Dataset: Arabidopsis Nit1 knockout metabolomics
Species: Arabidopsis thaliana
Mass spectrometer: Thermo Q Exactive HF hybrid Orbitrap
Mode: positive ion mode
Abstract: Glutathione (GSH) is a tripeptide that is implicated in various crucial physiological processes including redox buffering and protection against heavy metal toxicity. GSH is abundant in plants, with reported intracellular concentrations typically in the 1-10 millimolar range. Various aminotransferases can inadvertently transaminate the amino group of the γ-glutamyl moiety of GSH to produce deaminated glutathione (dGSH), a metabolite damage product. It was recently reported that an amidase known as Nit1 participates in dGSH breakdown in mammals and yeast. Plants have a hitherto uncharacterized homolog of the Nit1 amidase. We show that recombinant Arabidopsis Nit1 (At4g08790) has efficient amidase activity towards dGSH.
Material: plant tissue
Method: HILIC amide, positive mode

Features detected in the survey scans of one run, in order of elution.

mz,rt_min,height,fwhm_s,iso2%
123.0405,10.03,4.5e6,4,12
83.5360,10.03,2.1e6,3,-
146.1577,10.03,1.9e6,1,-
91.5425,10.03,1.8e6,3,-
423.9554,10.03,1.8e6,2,-
203.2234,10.03,1.7e6,2,-
84.0809,10.03,1.6e6,10,-
202.1916,10.03,1.2e6,2,-
223.9893,10.04,9.2e6,2,-
129.0202,10.04,7.9e6,3,4
72.0809,10.04,5.4e6,3,-
192.0620,10.04,4.7e6,2,15
355.9805,10.04,3.4e6,2,-
337.9699,10.04,2.9e6,2,-
225.9868,10.04,2.8e6,2,-
224.9899,10.04,2.7e6,2,-
378.9965,10.04,1.8e6,2,-
95.0440,10.04,1.7e6,2,-
155.0302,10.04,1.6e6,3,-
356.9815,10.04,1.5e6,2,-
357.9775,10.04,1.4e6,2,-
309.9749,10.04,1.4e6,2,-
90.0551,10.04,1.4e6,43,-
200.9733,10.04,1.3e6,2,-
339.9671,10.04,1.3e6,2,-
94.5455,10.04,1.3e6,1,-
338.9711,10.04,1.3e6,2,-
68.9824,10.04,1.3e6,3,-
182.9627,10.04,1.2e6,2,-
73.5318,10.04,1.2e6,2,-
286.9590,10.04,1.1e6,2,38
425.9532,10.04,1.1e6,1,-
424.9566,10.04,1.0e6,1,-
589.0325,10.04,5.9e6,2,21
316.9780,10.04,5.1e6,3,32
584.0897,10.04,4.6e6,2,-
221.0081,10.04,4.2e6,3,16
422.0366,10.04,2.8e6,2,-
146.0302,10.04,2.1e6,4,-
179.9814,10.04,1.9e6,2,-
82.0139,10.04,1.8e6,3,-
244.0241,10.04,1.7e6,4,-
214.1401,10.04,1.2e6,4,-
83.0376,10.05,1.5e6,2,-
88.0759,10.07,5.6e6,6,-
156.0769,10.09,2.6e6,2,-
184.0736,10.11,5.9e6,14,-
102.0551,10.11,3.4e6,3,-
318.0684,10.11,2.6e6,2,-
116.0708,10.11,2.2e6,15,-
218.1866,10.11,2.1e6,3,-
164.0742,10.11,1.9e6,10,-
275.2082,10.11,1.8e6,3,-
337.1722,10.11,1.4e6,4,-
635.1292,10.11,1.2e6,2,25
133.0974,10.11,1.2e6,6,-
308.0818,10.11,1.1e6,2,-
102.0551,10.13,3.3e6,2,-
278.2078,10.13,1.3e6,9,-
291.0761,10.13,1.2e6,2,-
88.0758,10.17,6.2e6,2,-
102.0551,10.17,3.2e6,3,-
234.1815,10.17,2.7e6,5,-
123.0555,10.17,2.5e6,7,-
128.0195,10.18,4.5e6,7,-
88.0758,10.20,6.0e6,2,-
84.0446,10.20,2.6e6,7,-
118.0653,10.23,1.6e6,2,-
123.0555,10.24,1.9e6,3,-
88.0759,10.25,6.6e6,8,-
61.0400,10.25,2.0e6,3,-
112.1124,10.26,3.1e6,2,-
100.0759,10.26,7.2e6,7,-
74.0966,10.27,1.8e6,14,-
163.1331,10.28,2.3e6,68,-
133.0610,10.28,1.0e6,52,-
118.0653,10.29,1.9e6,8,-
84.9598,10.29,1.6e6,1,-
112.1122,10.32,9.2e6,6,-
72.0809,10.32,4.1e6,9,-
147.1627,10.32,3.9e6,14,-
214.9178,10.32,3.8e6,4,-
232.9285,10.32,2.0e6,4,-
273.9551,10.32,1.9e6,4,-
99.5313,10.32,1.7e6,4,-
90.5260,10.32,1.5e6,5,-
102.9704,10.32,1.0e6,7,-
255.9445,10.32,5.0e6,4,-
185.0236,10.32,2.3e6,5,-
296.9712,10.32,1.6e6,4,-
129.9791,10.32,1.1e6,6,-
84.0446,10.34,2.6e6,6,-
308.2184,10.35,5.3e6,20,-
88.0758,10.37,6.2e6,4,-
102.0551,10.37,2.6e6,7,-
112.1122,10.39,6.4e6,8,-
203.2234,10.39,6.1e6,8,-
88.0758,10.41,6.6e6,2,-
88.0758,10.48,6.7e6,4,-
131.1293,10.49,2.1e6,40,-
118.0653,10.50,1.6e6,7,-
167.0130,10.51,6.9e6,5,-
88.0758,10.51,6.6e6,3,-
84.0446,10.51,2.8e6,15,-
61.0400,10.51,2.2e6,21,-
84.9598,10.52,4.6e6,3,-
118.0864,10.53,3.0e6,4,-
214.0804,10.55,1.0e6,31,-
88.0758,10.56,7.2e6,2,-
118.0864,10.56,3.0e6,2,-
84.9598,10.58,4.0e6,10,-
130.0500,10.61,4.1e6,9,-
102.0551,10.62,2.8e6,11,-
88.0758,10.63,7.0e6,4,-
118.0864,10.63,3.2e6,4,-
61.0400,10.66,2.3e6,7,-
123.0554,10.66,1.8e6,5,-
74.0965,10.66,1.7e6,4,-
74.0602,10.66,1.4e6,10,-
88.0758,10.67,6.9e6,4,-
84.0446,10.67,2.8e6,18,-
130.0501,10.70,4.2e6,9,-
90.0551,10.70,1.0e6,12,-
118.0864,10.71,3.1e6,9,-
84.9598,10.71,2.4e6,3,-
61.0400,10.73,2.2e6,2,-
123.0554,10.74,1.6e6,6,-
88.0759,10.74,6.9e6,4,-
74.0966,10.75,1.7e6,5,-
102.0551,10.79,2.5e6,17,-
118.0653,10.83,1.5e6,6,-
74.0602,10.83,1.3e6,12,-
118.0864,10.83,3.1e6,3,-
84.9598,10.83,2.0e6,8,-
125.9864,10.86,4.3e6,16,-
118.0864,10.86,3.5e6,4,-
123.0554,10.86,1.5e6,6,-
163.1330,10.88,2.4e6,25,-
118.0653,10.89,1.7e6,5,-
112.1122,10.90,1.9e6,5,-
88.0758,10.91,7.2e6,9,-
61.0400,10.91,2.4e6,12,-
118.0864,10.92,3.5e6,7,-
74.0965,10.92,1.6e6,9,-
116.0708,10.94,1.1e6,2,-
130.0501,10.97,4.5e6,47,-
175.1192,10.97,4.1e6,55,-
84.0446,10.97,2.5e6,3,-
61.0400,10.97,2.2e6,3,-
118.0653,10.98,1.7e6,3,-
61.0400,11.02,2.4e6,7,-
118.0864,11.03,3.3e6,2,-
84.0446,11.05,2.3e6,2,-
118.0864,11.09,4.0e6,3,-
123.0554,11.09,1.5e6,12,-
88.0758,11.10,7.7e6,9,-
84.0445,11.10,2.9e6,3,-
102.0551,11.10,2.5e6,3,-
118.0653,11.10,1.7e6,5,-
202.1263,11.10,1.7e6,188,6
132.0479,11.10,1.5e6,115,-
191.1216,11.10,1.4e6,3,-
74.0602,11.10,1.4e6,7,-
116.0708,11.10,1.2e6,8,-
163.1331,11.12,2.4e6,24,-
84.9598,11.14,1.3e6,26,-
102.0551,11.16,2.5e6,4,-
61.0399,11.16,2.4e6,2,-
118.0653,11.21,1.5e6,2,-
84.0446,11.22,2.7e6,3,-
129.1388,11.22,2.6e6,10,-
102.0551,11.22,2.3e6,12,-
123.0555,11.22,1.3e6,6,-
116.0708,11.22,1.0e6,5,-
74.0602,11.22,1.3e6,5,-
118.0864,11.26,4.0e6,9,-
118.0653,11.27,1.7e6,8,-
84.0446,11.28,2.8e6,5,-
88.0759,11.29,7.4e6,7,-
61.0400,11.29,2.8e6,12,-
74.0966,11.29,1.7e6,3,-
88.0759,11.33,7.1e6,3,-
123.0554,11.33,1.2e6,5,-
129.1388,11.37,1.9e6,7,-
84.0446,11.39,3.0e6,8,-
61.0400,11.39,2.8e6,4,-
118.0653,11.40,1.6e6,3,-
88.0758,11.41,7.9e6,5,-
118.0864,11.41,3.9e6,4,-
74.0965,11.41,1.6e6,3,-
123.0555,11.41,1.4e6,7,-
158.0272,11.43,6.4e6,133,-
118.0653,11.44,1.4e6,3,-
146.0812,11.44,1.0e6,8,-
163.1330,11.45,2.3e6,14,-
88.0758,11.47,7.8e6,7,-
84.0446,11.47,3.0e6,7,-
61.0400,11.47,2.6e6,3,-
125.9864,11.47,1.7e6,2,-
84.0446,11.47,2.6e6,1,-
